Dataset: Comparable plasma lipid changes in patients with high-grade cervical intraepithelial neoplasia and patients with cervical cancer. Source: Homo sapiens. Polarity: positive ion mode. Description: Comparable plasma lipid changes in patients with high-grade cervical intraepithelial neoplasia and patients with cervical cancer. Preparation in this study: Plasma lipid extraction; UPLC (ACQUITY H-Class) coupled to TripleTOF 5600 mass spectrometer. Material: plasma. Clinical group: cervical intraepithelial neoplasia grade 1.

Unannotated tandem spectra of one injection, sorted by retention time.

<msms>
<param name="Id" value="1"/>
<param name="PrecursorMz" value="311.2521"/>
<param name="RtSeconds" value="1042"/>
<m_z>279.2334 293.2425 311.2529</m_z>
<i>77 45 100</i>
</msms>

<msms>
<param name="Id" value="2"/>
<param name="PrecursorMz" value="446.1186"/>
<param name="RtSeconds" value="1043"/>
<m_z>59.0609 59.0663 187.1208 217.0824 219.0269 225.9221 243.1031 251.9700 259.9082 282.0001 283.8348 299.2148 342.0036 446.1246</m_z>
<i>44 28 14 14 14 14 14 14 14 14 14 14 14 100</i>
</msms>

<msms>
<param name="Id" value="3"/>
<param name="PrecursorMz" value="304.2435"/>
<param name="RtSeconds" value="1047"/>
<m_z>111.1154 113.0585 113.0630 199.1640 199.1680 287.2202 304.2410 304.2459</m_z>
<i>51 79 51 100 93 72 58 86</i>
</msms>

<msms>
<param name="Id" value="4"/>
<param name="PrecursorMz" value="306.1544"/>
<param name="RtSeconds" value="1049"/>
<m_z>59.0632 88.1173 306.1540</m_z>
<i>4 8 100</i>
</msms>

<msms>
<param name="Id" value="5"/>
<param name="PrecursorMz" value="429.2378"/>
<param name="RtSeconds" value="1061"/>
<m_z>59.0632 388.2133 429.2417</m_z>
<i>22 11 100</i>
</msms>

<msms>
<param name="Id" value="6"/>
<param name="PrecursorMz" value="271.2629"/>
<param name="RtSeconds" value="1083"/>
<m_z>55.0709 59.0643 71.0505 128.9525 253.2186 271.2614 271.2661</m_z>
<i>5 5 10 10 10 100 55</i>
</msms>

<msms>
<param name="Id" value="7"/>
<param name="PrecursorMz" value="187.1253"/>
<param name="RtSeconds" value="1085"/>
<m_z>60.0071 67.0565 88.0296 105.0291 105.0479 127.0868 128.0906 145.0922 187.1228 187.1286</m_z>
<i>4 4 14 9 9 4 9 18 100 68</i>
</msms>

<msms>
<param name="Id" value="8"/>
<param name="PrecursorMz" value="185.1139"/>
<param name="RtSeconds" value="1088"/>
<m_z>58.0695 84.0771 84.0822 126.0918 185.1125</m_z>
<i>6 12 19 12 100</i>
</msms>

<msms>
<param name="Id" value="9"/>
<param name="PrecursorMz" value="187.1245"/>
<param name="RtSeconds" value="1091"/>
<m_z>58.0728 59.0664 104.9930 145.0923 145.0992 169.9632 187.1211 187.1269</m_z>
<i>4 4 4 13 13 9 48 100</i>
</msms>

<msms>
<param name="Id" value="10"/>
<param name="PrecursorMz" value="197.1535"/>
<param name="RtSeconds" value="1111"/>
<m_z>113.0343 152.9269 155.0783 155.0818 169.1022 197.1553</m_z>
<i>86 28 100 86 42 56</i>
</msms>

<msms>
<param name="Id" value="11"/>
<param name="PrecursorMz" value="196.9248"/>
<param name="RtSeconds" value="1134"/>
<m_z>113.0330 113.0405 152.9306 155.0784 155.0820 155.0855 155.0907</m_z>
<i>42 28 100 86 86 86 42</i>
</msms>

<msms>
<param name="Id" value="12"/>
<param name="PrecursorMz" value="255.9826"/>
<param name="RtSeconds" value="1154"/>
<m_z>84.0848 127.0869 133.0860 174.1384 177.1136 196.9152 196.9351 214.1511 214.9520 239.1367 239.1410 239.1476 239.1519 239.1629 255.9826</m_z>
<i>13 13 17 9 9 9 9 13 9 22 52 100 56 26 13</i>
</msms>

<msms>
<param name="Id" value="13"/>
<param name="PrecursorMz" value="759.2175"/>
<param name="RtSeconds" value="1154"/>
<m_z>758.5442 759.1708 759.1981 759.2136 759.2292 759.2370 759.2526 759.5290 759.5485 759.5563 759.5679 759.5757 759.5874 759.6108</m_z>
<i>10 10 10 32 37 37 15 21 53 63 79 100 47 21</i>
</msms>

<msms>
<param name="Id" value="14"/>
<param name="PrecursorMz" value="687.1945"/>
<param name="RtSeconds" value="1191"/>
<m_z>358.0799 581.8231 626.8612 656.2873 656.3416 656.7543 656.9534 657.2830 664.8099 665.1268 665.2617 665.7209 667.0120 678.0113 687.1918 687.2029</m_z>
<i>9 9 9 5 5 5 5 5 5 5 5 5 5 5 81 100</i>
</msms>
